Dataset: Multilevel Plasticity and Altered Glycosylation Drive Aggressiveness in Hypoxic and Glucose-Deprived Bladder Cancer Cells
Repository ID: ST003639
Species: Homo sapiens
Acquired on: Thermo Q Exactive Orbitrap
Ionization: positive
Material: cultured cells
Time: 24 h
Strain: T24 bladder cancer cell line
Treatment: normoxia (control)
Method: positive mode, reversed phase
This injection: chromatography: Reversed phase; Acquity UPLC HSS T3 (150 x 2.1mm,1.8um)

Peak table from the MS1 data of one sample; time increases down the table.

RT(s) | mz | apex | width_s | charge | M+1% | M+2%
418 | 102.007 | 7.1e4 | 145 | - | - | -
418 | 141.127 | 5.9e4 | 23 | - | - | -
418 | 84.061 | 4.4e4 | 14 | - | - | -
419 | 104.031 | 2.1e5 | 270 | - | - | -
419 | 191.179 | 1.3e5 | 9 | - | - | -
419 | 219.113 | 9.3e4 | 16 | - | - | -
419 | 244.227 | 8.5e4 | 8 | - | - | -
419 | 306.264 | 7.8e4 | 5 | - | - | -
419 | 170.154 | 6.6e4 | 169 | - | - | -
419 | 401.874 | 6.3e4 | 42 | - | - | -
419 | 192.976 | 6.1e4 | 47 | - | - | -
419 | 110.105 | 5.3e4 | 42 | - | - | -
420 | 241.068 | 6.7e4 | 29 | - | - | -
420 | 83.039 | 5.4e4 | 21 | - | - | -
420 | 143.049 | 5.1e4 | 23 | - | - | -
423 | 206.118 | 5.7e4 | 34 | - | - | -
423 | 165.068 | 5.4e4 | 9 | - | - | -
424 | 432.238 | 1.5e5 | 8 | - | - | -
424 | 231.159 | 8.0e4 | 6 | - | - | -
424 | 193.159 | 7.2e4 | 78 | - | - | -
424 | 228.196 | 6.8e4 | 10 | - | - | -
425 | 140.115 | 6.0e4 | 22 | - | - | -
425 | 192.062 | 5.5e4 | 95 | - | - | -
425 | 89.510 | 5.1e4 | 10 | - | - | -
427 | 95.044 | 2.7e5 | 335 | - | - | -
427 | 110.023 | 2.0e5 | 326 | - | - | -
427 | 536.165 | 1.5e5 | 489 | - | - | -
427 | 99.513 | 1.4e5 | 186 | - | - | -
427 | 167.070 | 6.9e4 | 39 | - | - | -
428 | 214.917 | 1.8e5 | 102 | - | - | -
428 | 168.010 | 5.7e4 | 21 | - | - | -
428 | 129.054 | 5.2e4 | 5 | - | - | -
428 | 99.045 | 5.1e4 | 14 | - | - | -
429 | 101.080 | 7.3e4 | 157 | - | - | -
429 | 272.934 | 5.5e4 | 25 | - | - | -
429 | 153.055 | 4.4e4 | 10 | - | - | -
431 | 315.122 | 2.4e5 | 7 | - | - | -
431 | 321.131 | 1.6e5 | 5 | - | - | -
431 | 99.014 | 1.6e5 | 17 | - | - | -
431 | 353.078 | 1.1e5 | 5 | - | - | -
431 | 116.053 | 7.7e4 | 22 | - | - | -
431 | 102.031 | 5.7e4 | 29 | - | - | -
431 | 130.008 | 4.8e4 | 13 | - | - | -
431 | 102.971 | 4.4e4 | 12 | - | - | -
431 | 215.164 | 4.3e4 | 16 | - | - | -
432 | 332.149 | 1.3e5 | 6 | - | - | -
432 | 171.959 | 1.2e5 | 153 | - | - | -
432 | 136.038 | 1.0e5 | 22 | - | - | -
433 | 117.960 | 1.0e5 | 244 | - | - | -
433 | 221.190 | 6.4e4 | 40 | - | - | -
433 | 81.054 | 4.1e4 | 7 | - | - | -
435 | 91.028 | 2.6e5 | 76 | - | - | -
435 | 111.541 | 9.0e4 | 188 | - | - | -
435 | 103.095 | 6.0e4 | 40 | - | - | -
435 | 79.019 | 5.8e4 | 45 | - | - | -
435 | 203.179 | 5.5e4 | 10 | - | - | -
435 | 162.099 | 5.3e4 | 10 | - | - | -
435 | 134.060 | 4.8e4 | 26 | - | - | -
436 | 103.032 | 7.4e4 | 70 | - | - | -
436 | 111.522 | 5.4e4 | 62 | - | - | -
437 | 296.971 | 2.1e5 | 117 | - | - | -
437 | 331.248 | 1.5e5 | 5 | - | - | -
437 | 83.086 | 5.6e4 | 42 | - | - | -
438 | 136.029 | 1.1e5 | 64 | - | - | -
438 | 275.141 | 9.8e4 | 8 | - | - | -
438 | 371.240 | 9.5e4 | 5 | - | - | -
438 | 90.009 | 8.5e4 | 17 | - | - | -
438 | 498.460 | 5.3e4 | 18 | - | - | -
438 | 248.900 | 4.6e4 | 9 | - | - | -
438 | 83.050 | 4.3e4 | 13 | - | - | -
440 | 259.167 | 3.3e5 | 9 | - | - | -
440 | 201.164 | 3.2e5 | 9 | 1 | 20 | -
440 | 161.132 | 2.1e5 | 80 | - | - | -
440 | 154.997 | 1.2e5 | 58 | - | - | -
440 | 254.211 | 1.1e5 | 10 | - | - | -
440 | 178.159 | 1.1e5 | 8 | - | - | -
440 | 145.101 | 6.8e4 | 7 | - | - | -
440 | 168.138 | 5.8e4 | 7 | - | - | -
441 | 476.373 | 3.2e5 | 8 | 1 | 35 | -
441 | 354.285 | 1.8e5 | 8 | - | - | -
441 | 502.293 | 1.7e5 | 7 | - | - | -
441 | 125.991 | 1.1e5 | 103 | - | - | -
441 | 168.025 | 1.1e5 | 382 | - | - | -
441 | 270.623 | 8.3e4 | 5 | - | - | -
441 | 140.996 | 7.0e4 | 109 | - | - | -
441 | 84.102 | 4.2e4 | 7 | - | - | -
442 | 408.293 | 2.6e5 | 7 | - | - | -
442 | 290.196 | 1.1e5 | 5 | - | - | -
442 | 295.152 | 1.0e5 | 8 | - | - | -
442 | 100.510 | 6.2e4 | 14 | - | - | -
442 | 143.011 | 6.0e4 | 61 | - | - | -
442 | 279.647 | 5.1e4 | 5 | - | - | -
444 | 293.153 | 3.1e5 | 8 | - | - | -
444 | 273.169 | 2.6e5 | 8 | - | - | -
444 | 308.129 | 1.6e5 | 7 | - | - | -
444 | 223.064 | 1.6e5 | 7 | - | - | -
444 | 520.340 | 1.2e5 | 7 | - | - | -
444 | 252.127 | 1.2e5 | 5 | - | - | -
444 | 277.176 | 8.8e4 | 5 | - | - | -
444 | 171.102 | 6.0e4 | 5 | - | - | -
444 | 190.122 | 5.4e4 | 25 | - | - | -
444 | 265.122 | 4.3e4 | 12 | - | - | -
445 | 238.943 | 1.1e5 | 131 | - | - | -
445 | 136.005 | 1.1e5 | 8 | - | - | -
445 | 83.039 | 6.3e4 | 54 | - | - | -
446 | 466.329 | 1.3e5 | 9 | - | - | -
446 | 99.014 | 1.1e5 | 5 | - | - | -
446 | 225.029 | 1.0e5 | 192 | - | - | -
446 | 123.049 | 6.1e4 | 17 | - | - | -
446 | 235.206 | 4.9e4 | 12 | - | - | -
448 | 112.018 | 2.2e5 | 161 | - | - | -
448 | 158.986 | 1.2e5 | 195 | - | - | -
448 | 284.222 | 8.3e4 | 5 | - | - | -
448 | 109.085 | 6.2e4 | 116 | - | - | -
449 | 253.180 | 3.1e5 | 8 | - | - | -
449 | 156.991 | 2.7e5 | 190 | - | - | -
449 | 314.341 | 8.3e4 | 7 | - | - | -
449 | 148.112 | 5.8e4 | 39 | - | - | -
449 | 326.921 | 5.5e4 | 24 | - | - | -
449 | 99.045 | 5.2e4 | 20 | - | - | -
449 | 166.955 | 4.8e4 | 9 | - | - | -
450 | 277.237 | 2.7e5 | 8 | - | - | -
450 | 294.264 | 2.4e5 | 8 | - | - | -
450 | 208.039 | 2.0e5 | 257 | - | - | -
450 | 198.978 | 1.2e5 | 194 | - | - | -
450 | 452.373 | 1.1e5 | 9 | - | - | -
450 | 180.044 | 7.6e4 | 116 | - | - | -
450 | 189.110 | 5.9e4 | 101 | - | - | -
450 | 329.933 | 4.5e4 | 8 | - | - | -
452 | 374.363 | 1.9e5 | 9 | 1 | 32 | -
452 | 272.934 | 5.6e4 | 32 | - | - | -
452 | 114.096 | 5.5e4 | 64 | - | - | -
452 | 168.138 | 5.4e4 | 22 | - | - | -
452 | 102.038 | 5.1e4 | 44 | - | - | -
452 | 378.263 | 4.3e4 | 11 | - | - | -
453 | 508.340 | 7.6e4 | 5 | - | - | -
454 | 184.986 | 2.2e5 | 198 | - | - | -
454 | 437.193 | 1.5e5 | 5 | - | - | -
454 | 99.014 | 1.1e5 | 16 | - | - | -
454 | 219.195 | 8.1e4 | 5 | - | - | -
454 | 147.092 | 5.2e4 | 60 | - | - | -
456 | 267.647 | 1.2e5 | 5 | - | - | -
456 | 288.160 | 1.0e5 | 7 | - | - | -
456 | 498.460 | 5.9e4 | 70 | - | - | -
456 | 111.010 | 5.3e4 | 20 | - | - | -
456 | 127.982 | 4.9e4 | 38 | - | - | -
456 | 176.135 | 4.9e4 | 18 | - | - | -
456 | 410.762 | 4.7e4 | 11 | - | - | -
457 | 136.016 | 1.8e5 | 87 | - | - | -
457 | 127.075 | 1.1e5 | 56 | - | - | -
457 | 156.984 | 1.1e5 | 190 | - | - | -
457 | 178.159 | 5.5e4 | 21 | - | - | -
457 | 135.102 | 5.4e4 | 30 | - | - | -
457 | 81.053 | 4.8e4 | 12 | - | - | -
458 | 110.522 | 2.3e5 | 11 | - | - | -
458 | 141.983 | 1.9e5 | 197 | - | - | -
458 | 271.115 | 6.5e4 | 14 | - | - | -
458 | 175.112 | 4.8e4 | 8 | - | - | -
458 | 125.982 | 4.7e4 | 21 | - | - | -
458 | 762.589 | 4.4e4 | 11 | - | - | -
459 | 408.323 | 1.1e5 | 9 | - | - | -
459 | 269.211 | 4.8e4 | 9 | - | - | -
461 | 186.981 | 9.3e4 | 190 | - | - | -
461 | 136.005 | 7.9e4 | 14 | - | - | -
461 | 251.200 | 6.5e4 | 13 | - | - | -
461 | 313.961 | 5.9e4 | 60 | - | - | -
461 | 183.138 | 4.9e4 | 11 | - | - | -
461 | 223.169 | 4.5e4 | 12 | - | - | -
462 | 179.118 | 8.9e4 | 320 | - | - | -
462 | 192.976 | 5.1e4 | 33 | - | - | -
462 | 447.347 | 4.9e4 | 24 | - | - | -
462 | 103.095 | 4.5e4 | 12 | - | - | -
462 | 129.127 | 4.2e4 | 9 | - | - | -
463 | 185.023 | 3.2e5 | 194 | - | - | -
463 | 385.902 | 5.3e4 | 42 | - | - | -
463 | 84.102 | 4.0e4 | 18 | - | - | -
465 | 110.522 | 1.9e5 | 20 | - | - | -
465 | 114.088 | 4.6e4 | 28 | - | - | -
465 | 103.956 | 4.5e4 | 21 | - | - | -
465 | 177.091 | 4.4e4 | 9 | - | - | -
465 | 168.010 | 4.3e4 | 18 | - | - | -
466 | 267.137 | 1.6e5 | 5 | - | - | -
466 | 273.955 | 5.5e4 | 29 | - | - | -
469 | 316.267 | 7.0e4 | 16 | - | - | -
469 | 211.133 | 6.1e4 | 116 | - | - | -
469 | 172.133 | 4.2e4 | 11 | - | - | -
470 | 296.146 | 2.2e5 | 7 | - | - | -
470 | 580.292 | 1.7e5 | 7 | - | - | -
470 | 295.648 | 1.4e5 | 7 | - | - | -
470 | 280.171 | 9.9e4 | 5 | - | - | -
470 | 518.322 | 9.7e4 | 5 | - | - | -
470 | 309.623 | 9.1e4 | 7 | - | - | -
470 | 159.157 | 4.9e4 | 17 | - | - | -
471 | 247.227 | 5.5e4 | 8 | - | - | -
473 | 480.308 | 2.4e5 | 7 | - | - | -
473 | 428.373 | 2.4e5 | 5 | - | - | -
473 | 514.483 | 6.0e4 | 100 | - | - | -
473 | 269.211 | 5.2e4 | 12 | - | - | -
473 | 352.306 | 5.0e4 | 8 | - | - | -
474 | 98.985 | 1.1e5 | 8 | - | - | -
474 | 214.217 | 1.0e5 | 9 | - | - | -
474 | 211.109 | 8.5e4 | 5 | - | - | -
474 | 177.102 | 4.6e4 | 29 | - | - | -
475 | 399.769 | 2.6e5 | 91 | - | - | -
475 | 309.206 | 1.3e5 | 5 | - | - | -
475 | 413.279 | 7.7e4 | 79 | - | - | -
477 | 280.655 | 2.7e5 | 8 | - | - | -
477 | 102.031 | 4.1e4 | 15 | - | - | -
478 | 384.746 | 4.9e4 | 22 | - | - | -
481 | 135.979 | 1.7e5 | 70 | - | - | -
481 | 454.389 | 1.2e5 | 7 | - | - | -
481 | 385.754 | 8.0e4 | 86 | - | - | -
481 | 114.088 | 4.5e4 | 17 | - | - | -
482 | 434.339 | 2.1e5 | 15 | 1 | 31 | -
482 | 412.777 | 1.5e5 | 85 | - | - | -
482 | 211.169 | 6.0e4 | 89 | - | - | -
482 | 407.257 | 5.9e4 | 15 | - | - | -
482 | 228.232 | 4.7e4 | 5 | - | - | -
482 | 175.112 | 3.6e4 | 8 | - | - | -
483 | 126.005 | 7.0e4 | 41 | - | - | -
483 | 116.053 | 5.7e4 | 52 | - | - | -
483 | 166.065 | 5.1e4 | 21 | - | - | -
483 | 213.185 | 3.7e4 | 8 | - | - | -
485 | 287.198 | 2.3e5 | 7 | - | - | -
485 | 247.206 | 9.5e4 | 11 | - | - | -
485 | 159.117 | 6.3e4 | 16 | - | - | -
485 | 271.188 | 4.6e4 | 15 | - | - | -
485 | 339.214 | 4.5e4 | 5 | - | - | -
485 | 386.255 | 4.1e4 | 17 | - | - | -
486 | 259.631 | 2.5e5 | 8 | - | - | -
486 | 518.255 | 1.2e5 | 7 | - | - | -
486 | 280.145 | 8.8e4 | 5 | - | - | -
486 | 271.227 | 7.4e4 | 17 | - | - | -
486 | 299.221 | 5.3e4 | 7 | - | - | -
486 | 103.032 | 4.9e4 | 9 | - | - | -
486 | 121.966 | 4.7e4 | 21 | - | - | -
486 | 223.169 | 4.2e4 | 16 | - | - | -
487 | 249.185 | 2.4e5 | 9 | - | - | -
487 | 253.216 | 5.7e4 | 8 | - | - | -
487 | 149.029 | 4.6e4 | 21 | - | - | -
487 | 102.038 | 4.5e4 | 36 | - | - | -
487 | 183.138 | 4.2e4 | 11 | - | - | -
489 | 259.139 | 2.7e5 | 7 | - | - | -
489 | 235.169 | 1.7e5 | 9 | - | - | -
489 | 238.626 | 1.6e5 | 7 | - | - | -
489 | 303.232 | 7.9e4 | 9 | - | - | -
490 | 400.271 | 1.2e5 | 90 | - | - | -
490 | 193.159 | 6.5e4 | 29 | - | - | -
490 | 327.232 | 5.6e4 | 8 | - | - | -
490 | 676.546 | 4.8e4 | 23 | - | - | -
491 | 288.142 | 1.3e5 | 8 | - | - | -
491 | 544.337 | 1.0e5 | 5 | - | - | -
491 | 606.307 | 9.6e4 | 8 | - | - | -
491 | 136.005 | 7.3e4 | 44 | - | - | -
491 | 255.232 | 6.0e4 | 15 | - | - | -
491 | 123.049 | 5.9e4 | 29 | - | - | -
491 | 206.118 | 5.1e4 | 36 | - | - | -
491 | 219.113 | 4.8e4 | 12 | - | - | -
491 | 135.102 | 4.2e4 | 12 | - | - | -
491 | 438.409 | 4.1e4 | 19 | - | - | -
493 | 147.092 | 5.2e4 | 49 | - | - | -
493 | 207.159 | 4.6e4 | 12 | - | - | -
494 | 151.096 | 3.4e5 | 12 | - | - | -
494 | 117.091 | 5.4e4 | 41 | - | - | -
495 | 269.208 | 2.8e5 | 7 | - | - | -
495 | 267.156 | 2.4e5 | 7 | - | - | -
495 | 335.279 | 1.8e5 | 5 | - | - | -
495 | 171.102 | 1.7e5 | 8 | - | - | -
495 | 115.039 | 1.7e5 | 5 | - | - | -
495 | 264.253 | 1.6e5 | 7 | - | - | -
495 | 107.071 | 1.5e5 | 11 | - | - | -
495 | 313.235 | 1.3e5 | 8 | - | - | -
497 | 533.454 | 4.6e4 | 19 | - | - | -
498 | 181.159 | 4.1e4 | 11 | - | - | -
499 | 169.046 | 1.7e5 | 128 | - | - | -
499 | 241.216 | 8.2e4 | 32 | - | - | -
499 | 199.999 | 7.1e4 | 121 | - | - | -
499 | 384.746 | 6.1e4 | 20 | - | - | -
499 | 313.961 | 5.8e4 | 20 | - | - | -
499 | 272.934 | 4.4e4 | 16 | - | - | -
499 | 186.185 | 4.1e4 | 20 | - | - | -
501 | 206.190 | 1.3e5 | 7 | - | - | -
501 | 179.143 | 4.9e4 | 15 | - | - | -
501 | 98.516 | 4.6e4 | 11 | - | - | -
502 | 173.079 | 3.3e5 | 121 | - | - | -
502 | 136.030 | 1.2e5 | 25 | - | - | -
502 | 371.738 | 8.1e4 | 107 | - | - | -
502 | 185.115 | 6.2e4 | 49 | - | - | -
502 | 413.266 | 5.9e4 | 64 | - | - | -
502 | 195.138 | 4.4e4 | 23 | - | - | -
503 | 493.376 | 5.6e4 | 5 | - | - | -
505 | 365.136 | 2.8e5 | 12 | - | - | -
505 | 349.162 | 6.4e4 | 9 | - | - | -
505 | 344.157 | 5.1e4 | 7 | - | - | -
506 | 159.157 | 4.6e4 | 24 | - | - | -
506 | 114.088 | 3.8e4 | 8 | - | - | -
507 | 219.607 | 1.7e5 | 5 | - | - | -
507 | 312.253 | 1.4e5 | 7 | - | - | -
507 | 317.209 | 1.1e5 | 5 | - | - | -
507 | 105.034 | 9.1e4 | 17 | - | - | -
507 | 329.247 | 6.4e4 | 13 | - | - | -
507 | 214.126 | 4.3e4 | 9 | - | - | -
509 | 343.154 | 2.5e5 | 11 | - | - | -
509 | 421.232 | 2.4e5 | 7 | - | - | -
509 | 277.180 | 1.7e5 | 5 | - | - | -
509 | 199.094 | 1.4e5 | 5 | - | - | -
509 | 360.180 | 9.8e4 | 11 | - | - | -
509 | 381.110 | 5.8e4 | 7 | - | - | -
509 | 178.159 | 4.7e4 | 9 | - | - | -
510 | 286.238 | 1.2e5 | 5 | - | - | -
510 | 281.165 | 4.5e4 | 23 | - | - | -
513 | 508.376 | 5.2e4 | 5 | - | - | -
513 | 261.242 | 4.5e4 | 15 | - | - | -
513 | 154.123 | 4.5e4 | 16 | - | - | -
513 | 416.425 | 4.3e4 | 9 | - | - | -
514 | 149.016 | 7.6e4 | 9 | - | - | -
515 | 271.188 | 5.2e4 | 15 | - | - | -
515 | 134.060 | 5.1e4 | 9 | - | - | -
515 | 168.138 | 5.1e4 | 36 | - | - | -
517 | 239.070 | 2.5e5 | 7 | - | - | -
517 | 397.095 | 2.4e5 | 5 | - | - | -
517 | 358.201 | 2.1e5 | 7 | - | - | -
517 | 132.081 | 2.1e5 | 11 | - | - | -
517 | 412.248 | 1.9e5 | 7 | - | - | -
517 | 259.190 | 1.8e5 | 7 | - | - | -
517 | 647.260 | 1.8e5 | 5 | - | - | -
517 | 195.174 | 6.4e4 | 11 | - | - | -
517 | 129.055 | 4.7e4 | 5 | - | - | -
517 | 207.159 | 4.6e4 | 28 | - | - | -
518 | 280.263 | 2.6e5 | 5 | - | - | -
518 | 298.274 | 2.2e5 | 7 | - | - | -
518 | 320.256 | 1.7e5 | 5 | - | - | -
518 | 369.225 | 1.5e5 | 5 | - | - | -
518 | 538.162 | 4.1e4 | 17 | - | - | -
519 | 506.360 | 7.6e4 | 20 | - | - | -
519 | 708.542 | 4.5e4 | 5 | - | - | -
521 | 369.351 | 3.2e5 | 70 | - | - | -
522 | 251.200 | 1.4e5 | 7 | - | - | -
522 | 247.206 | 5.8e4 | 11 | - | - | -
525 | 136.030 | 1.1e5 | 55 | - | - | -
526 | 378.087 | 2.6e5 | 8 | - | - | -
526 | 246.007 | 2.5e5 | 6 | - | - | -
526 | 343.096 | 2.5e5 | 9 | - | - | -
526 | 342.167 | 2.2e5 | 9 | - | - | -
526 | 155.529 | 2.1e5 | 8 | - | - | -
526 | 217.104 | 1.5e5 | 12 | - | - | -
526 | 287.034 | 1.4e5 | 5 | - | - | -
526 | 388.160 | 1.2e5 | 8 | - | - | -
526 | 431.099 | 1.1e5 | 9 | - | - | -
526 | 324.217 | 1.1e5 | 27 | - | - | -
526 | 307.138 | 1.0e5 | 5 | - | - | -
526 | 127.076 | 9.2e4 | 98 | - | - | -
526 | 784.580 | 7.7e4 | 109 | - | - | -
526 | 521.491 | 7.1e4 | 11 | - | - | -
526 | 163.016 | 6.7e4 | 5 | - | - | -
527 | 290.143 | 3.1e5 | 6 | 2 | 49 | -
527 | 134.060 | 2.7e5 | 8 | - | - | -
527 | 147.540 | 2.1e5 | 8 | - | - | -
527 | 305.620 | 2.0e5 | 6 | - | - | -
527 | 658.252 | 1.8e5 | 6 | - | - | -
527 | 326.133 | 1.6e5 | 5 | - | - | -
527 | 280.146 | 1.5e5 | 6 | - | - | -
527 | 284.166 | 1.4e5 | 13 | - | - | -
527 | 419.113 | 1.2e5 | 5 | - | - | -
527 | 352.248 | 1.2e5 | 9 | - | - | -
527 | 625.285 | 1.1e5 | 5 | - | - | -
527 | 467.444 | 1.0e5 | 203 | - | - | -
527 | 744.552 | 9.1e4 | 129 | - | - | -
528 | 209.088 | 3.0e5 | 9 | - | - | -
528 | 207.571 | 2.3e5 | 7 | - | - | -
528 | 192.094 | 2.0e5 | 8 | - | - | -
528 | 482.324 | 2.0e5 | 5 | - | - | -
528 | 136.016 | 1.5e5 | 30 | - | - | -
528 | 136.031 | 1.4e5 | 38 | - | - | -
528 | 165.037 | 8.1e4 | 5 | - | - | -
528 | 692.557 | 8.0e4 | 89 | - | - | -
528 | 676.546 | 6.8e4 | 97 | - | - | -
528 | 136.039 | 6.1e4 | 12 | - | - | -
530 | 133.065 | 5.1e4 | 17 | - | - | -
531 | 273.185 | 3.1e5 | 7 | - | - | -
531 | 109.065 | 6.1e4 | 72 | - | - | -
531 | 448.393 | 5.6e4 | 15 | - | - | -
531 | 491.444 | 5.3e4 | 7 | - | - | -
532 | 228.232 | 1.8e5 | 7 | - | - | -
532 | 514.483 | 6.1e4 | 77 | - | - | -
532 | 94.546 | 6.0e4 | 15 | - | - | -
534 | 679.508 | 7.4e4 | 120 | - | - | -
534 | 126.990 | 5.4e4 | 7 | - | - | -
535 | 524.371 | 2.5e5 | 7 | - | - | -
535 | 336.128 | 7.2e4 | 31 | - | - | -
535 | 208.039 | 6.4e4 | 15 | - | - | -
535 | 186.981 | 6.0e4 | 23 | - | - | -
535 | 156.984 | 5.5e4 | 8 | - | - | -
535 | 238.943 | 5.4e4 | 12 | - | - | -
536 | 255.944 | 9.1e4 | 13 | - | - | -
536 | 528.499 | 9.1e4 | 236 | - | - | -
536 | 297.242 | 8.7e4 | 19 | - | - | -
536 | 512.476 | 7.7e4 | 96 | - | - | -
536 | 279.231 | 7.1e4 | 34 | - | - | -
536 | 156.138 | 6.4e4 | 76 | - | - | -
